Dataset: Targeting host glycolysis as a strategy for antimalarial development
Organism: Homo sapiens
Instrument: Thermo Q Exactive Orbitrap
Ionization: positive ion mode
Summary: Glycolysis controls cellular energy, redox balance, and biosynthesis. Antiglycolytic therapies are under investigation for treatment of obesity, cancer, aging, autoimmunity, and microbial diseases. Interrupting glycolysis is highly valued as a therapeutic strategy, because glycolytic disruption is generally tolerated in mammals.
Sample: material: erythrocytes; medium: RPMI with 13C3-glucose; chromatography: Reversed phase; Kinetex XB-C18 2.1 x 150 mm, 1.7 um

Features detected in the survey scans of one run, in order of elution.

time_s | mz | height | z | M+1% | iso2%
36 | 266.233 | 4.5e4 | - | - | -
37 | 131.113 | 6.4e4 | - | - | -
37 | 157.086 | 5.6e4 | - | - | -
37 | 371.316 | 4.8e4 | - | - | -
38 | 329.005 | 6.4e4 | - | - | -
38 | 168.066 | 4.5e4 | - | - | -
40 | 122.097 | 6.2e4 | - | - | -
40 | 286.958 | 5.5e4 | - | - | -
40 | 169.089 | 5.0e4 | - | - | -
40 | 247.191 | 4.8e4 | - | - | -
40 | 129.054 | 7.2e4 | - | - | -
40 | 377.263 | 5.8e4 | - | - | -
40 | 308.091 | 5.0e4 | - | - | -
40 | 191.082 | 5.0e4 | - | - | -
40 | 187.133 | 5.0e4 | - | - | -
40 | 126.092 | 4.6e4 | - | - | -
41 | 205.097 | 1.6e5 | - | - | -
41 | 100.113 | 5.9e4 | - | - | -
41 | 115.059 | 5.6e4 | - | - | -
41 | 150.055 | 5.0e4 | - | - | -
42 | 140.011 | 5.1e4 | - | - | -
42 | 79.029 | 4.9e4 | - | - | -
44 | 236.957 | 6.7e4 | - | - | -
44 | 153.938 | 1.1e5 | - | - | -
44 | 181.951 | 1.0e5 | - | - | -
44 | 100.080 | 6.5e4 | - | - | -
45 | 161.970 | 3.1e5 | - | - | -
45 | 125.917 | 1.7e5 | - | - | -
45 | 135.928 | 1.1e5 | - | - | -
46 | 143.959 | 2.2e5 | - | - | -
46 | 280.868 | 1.6e5 | - | - | -
46 | 178.950 | 1.3e5 | - | - | -
46 | 140.996 | 1.2e5 | - | - | -
46 | 162.949 | 1.1e5 | - | - | -
46 | 172.978 | 3.1e5 | - | - | -
46 | 293.855 | 2.7e5 | - | - | -
46 | 126.972 | 2.6e5 | - | - | -
46 | 186.981 | 2.3e5 | - | - | -
46 | 355.855 | 2.0e5 | - | - | -
46 | 142.967 | 2.0e5 | - | - | -
